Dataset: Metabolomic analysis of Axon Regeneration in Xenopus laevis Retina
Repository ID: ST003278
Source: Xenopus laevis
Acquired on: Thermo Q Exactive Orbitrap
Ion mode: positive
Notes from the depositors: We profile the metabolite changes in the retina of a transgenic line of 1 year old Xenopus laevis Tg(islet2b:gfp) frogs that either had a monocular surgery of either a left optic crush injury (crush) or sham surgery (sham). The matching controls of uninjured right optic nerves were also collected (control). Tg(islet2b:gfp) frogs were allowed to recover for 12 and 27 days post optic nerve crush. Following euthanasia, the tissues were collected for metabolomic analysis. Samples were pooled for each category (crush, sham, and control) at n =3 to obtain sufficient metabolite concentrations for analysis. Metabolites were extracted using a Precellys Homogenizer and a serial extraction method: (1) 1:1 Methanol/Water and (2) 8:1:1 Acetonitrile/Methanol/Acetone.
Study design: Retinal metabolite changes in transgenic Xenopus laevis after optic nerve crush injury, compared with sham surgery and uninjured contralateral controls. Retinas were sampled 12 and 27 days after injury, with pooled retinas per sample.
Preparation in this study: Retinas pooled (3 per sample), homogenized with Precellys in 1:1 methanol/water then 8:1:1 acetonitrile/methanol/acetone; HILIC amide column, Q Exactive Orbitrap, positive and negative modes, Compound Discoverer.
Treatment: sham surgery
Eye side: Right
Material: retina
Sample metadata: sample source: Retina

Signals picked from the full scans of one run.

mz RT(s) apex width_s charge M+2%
240.180 43 4.4e5 5 - -
409.182 43 4.3e5 5 - -
675.326 43 4.1e5 4 - -
130.159 43 4.0e5 6 - -
348.325 43 3.9e5 4 1 -
366.291 43 3.8e5 4 - -
509.286 43 3.8e5 5 - -
453.208 43 3.7e5 5 - -
472.362 43 3.5e5 5 1 -
368.424 43 3.4e5 5 - -
277.104 43 3.4e5 5 - -
313.320 43 3.3e5 6 - -
233.078 43 3.3e5 4 - -
685.391 43 3.2e5 4 1 -
97.076 43 3.1e5 4 - -
101.108 43 3.1e5 4 - -
81.988 43 3.0e5 4 - -
155.144 43 3.0e5 3 - -
195.122 43 2.9e5 6 - -
338.260 43 2.8e5 6 - -
270.315 43 2.8e5 4 - -
91.054 43 2.7e5 4 - -
108.081 43 2.7e5 3 - -
719.352 43 2.6e5 5 - -
74.072 43 2.6e5 9 - -
186.185 43 2.6e5 6 - -
330.315 43 2.6e5 4 - -
251.185 43 2.5e5 5 - -
301.074 43 2.5e5 8 - -
173.078 43 2.5e5 6 - -
387.086 43 2.4e5 5 - -
497.235 43 2.4e5 5 - -
465.260 43 2.4e5 6 - -
85.076 43 2.3e5 3 - -
228.232 43 2.3e5 5 - -
160.133 43 2.3e5 4 - -
516.388 43 2.3e5 5 - -
374.341 43 2.3e5 5 - -
285.289 43 2.3e5 4 - -
127.123 43 2.2e5 6 - -
434.266 43 2.2e5 6 - -
439.221 43 2.2e5 5 - -
129.139 43 2.1e5 4 - -
254.284 43 2.1e5 4 - -
280.299 43 2.0e5 4 - -
425.286 43 2.0e5 6 - -
763.378 43 2.0e5 4 1 -
122.096 43 2.0e5 7 - -
148.097 43 1.9e5 6 - -
255.156 43 1.9e5 4 - -
144.138 43 1.9e5 4 - -
90.092 43 1.8e5 2 - -
342.336 43 1.8e5 4 - -
400.305 43 1.7e5 5 - -
336.273 43 1.7e5 5 - -
116.143 43 1.7e5 4 - -
272.294 43 1.6e5 5 - -
102.055 43 1.6e5 6 - -
250.201 43 1.5e5 4 - -
277.077 43 1.5e5 5 - -
541.261 43 1.5e5 4 - -
479.094 43 1.5e5 7 - -
280.190 43 1.5e5 5 - -
214.216 43 1.5e5 4 - -
511.084 43 1.5e5 5 - -
428.336 43 1.4e5 6 - -
346.309 44 9.5e5 5 1 -
277.113 44 7.0e5 5 1 -
326.377 44 6.3e5 6 1 -
331.208 44 5.5e5 4 - -
449.286 44 4.5e5 5 - -
153.138 44 4.4e5 5 - -
119.118 44 4.4e5 5 - -
141.138 44 4.0e5 5 - -
483.247 44 4.0e5 5 - -
543.247 44 3.7e5 5 - -
371.091 44 3.7e5 5 1 -
106.046 44 3.3e5 4 - -
302.283 44 2.9e5 5 - -
158.154 44 2.8e5 6 - -
114.128 44 2.7e5 5 - -
90.977 44 2.6e5 5 - -
296.242 44 2.4e5 5 - -
405.260 44 2.1e5 5 - -
550.349 44 1.9e5 6 - -
312.362 44 1.8e5 5 - -
499.221 44 1.7e5 5 - -
258.278 44 1.7e5 5 - -
121.974 44 1.6e5 5 - -
495.089 44 1.6e5 5 - -
405.052 44 1.6e5 6 - -
299.305 44 1.5e5 5 - -
462.297 44 1.4e5 4 - -
485.244 44 1.4e5 5 - -
532.383 45 1.5e6 5 1 4
610.370 45 1.5e6 5 1 27
566.344 45 1.4e6 5 1 30
576.409 45 1.4e6 5 1 6
139.123 45 1.3e6 5 - -
398.240 45 1.2e6 4 - -
349.182 45 1.2e6 5 1 -
393.208 45 1.1e6 5 1 -
206.082 45 1.1e6 4 - -
476.305 45 1.1e6 4 1 -
620.435 45 1.1e6 5 1 -
654.396 45 1.0e6 5 1 26
196.206 45 9.8e5 5 - -
488.357 45 9.4e5 5 1 -
256.175 45 8.8e5 5 1 -
522.318 45 8.0e5 5 1 36
328.232 45 6.8e5 5 1 -
493.312 45 6.6e5 5 1 -
698.422 45 6.5e5 5 1 32
664.461 45 6.3e5 5 1 -
537.338 45 5.8e5 5 1 -
437.235 45 5.8e5 5 1 -
487.359 45 5.7e5 6 - -
144.982 45 5.6e5 5 - -
132.003 45 5.6e5 4 - -
527.273 45 5.6e5 5 1 31
182.190 45 5.3e5 5 - -
444.330 45 5.0e5 5 1 -
520.332 45 5.0e5 5 1 -
460.268 45 4.8e5 3 - -
482.404 45 4.8e5 5 - -
414.214 45 4.4e5 4 - -
478.292 45 4.4e5 5 1 -
308.242 45 4.3e5 5 - -
242.284 45 4.3e5 5 - -
581.365 45 4.2e5 5 1 -
438.378 45 4.2e5 4 - -
473.344 45 4.0e5 5 - -
372.258 45 3.9e5 5 - -
256.263 45 3.9e5 5 - -
708.488 45 3.8e5 5 1 -
314.304 45 3.7e5 5 - -
571.299 45 3.5e5 5 1 37
342.101 45 3.4e5 4 - -
479.358 45 3.4e5 4 - -
481.261 45 3.4e5 5 - -
615.326 45 3.4e5 5 - -
742.448 45 3.2e5 5 1 40
429.372 45 3.0e5 5 - -
207.075 45 3.0e5 3 - -
506.323 45 2.7e5 5 - -
625.391 45 2.6e5 5 - -
284.339 45 2.6e5 3 - -
424.362 45 2.6e5 3 - -
416.284 45 2.6e5 5 - -
146.980 45 2.5e5 5 - -
285.327 45 2.5e5 3 - -
659.582 45 2.4e5 4 - -
239.148 45 2.3e5 5 - -
394.288 45 2.2e5 5 - -
460.310 45 2.1e5 5 - -
326.253 45 2.0e5 5 - -
268.211 45 2.0e5 5 - -
525.287 45 2.0e5 4 - -
564.358 45 2.0e5 6 - -
659.351 45 1.9e5 5 - -
752.514 45 1.9e5 5 1 -
421.232 45 1.8e5 4 - -
474.290 45 1.8e5 4 - -
560.414 45 1.8e5 5 - -
786.475 45 1.7e5 5 1 -
71.082 45 1.7e5 6 - -
461.347 45 1.7e5 5 - -
394.352 45 1.6e5 5 - -
703.378 45 1.5e5 5 - -
156.042 45 1.5e5 5 - -
420.331 45 1.5e5 7 - -
271.274 45 1.4e5 5 - -
380.336 45 1.4e5 5 - -
114.066 45 1.4e5 3 - -
393.285 49 8.0e5 5 - -
453.166 49 6.9e5 5 - -
123.079 49 3.0e5 4 - -
81.045 49 3.0e5 4 - -
121.016 49 3.0e5 4 - -
581.364 49 2.5e5 5 - -
399.249 49 2.2e5 5 - -
119.118 49 2.1e5 4 - -
414.214 49 2.1e5 5 - -
449.347 49 2.0e5 4 - -
561.395 49 2.0e5 5 - -
516.294 49 1.9e5 5 - -
146.018 49 1.9e5 5 - -
591.385 49 1.9e5 5 - -
438.377 49 1.9e5 5 - -
461.347 49 1.8e5 5 - -
433.279 49 1.7e5 6 - -
547.359 49 1.6e5 5 - -
87.697 49 1.6e5 6 - -
234.204 49 1.6e5 4 - -
635.410 49 1.6e5 5 - -
503.333 49 1.5e5 5 - -
519.327 49 1.5e5 7 - -
575.411 49 1.5e5 4 - -
437.192 50 5.0e5 5 - -
421.316 50 4.7e5 6 1 -
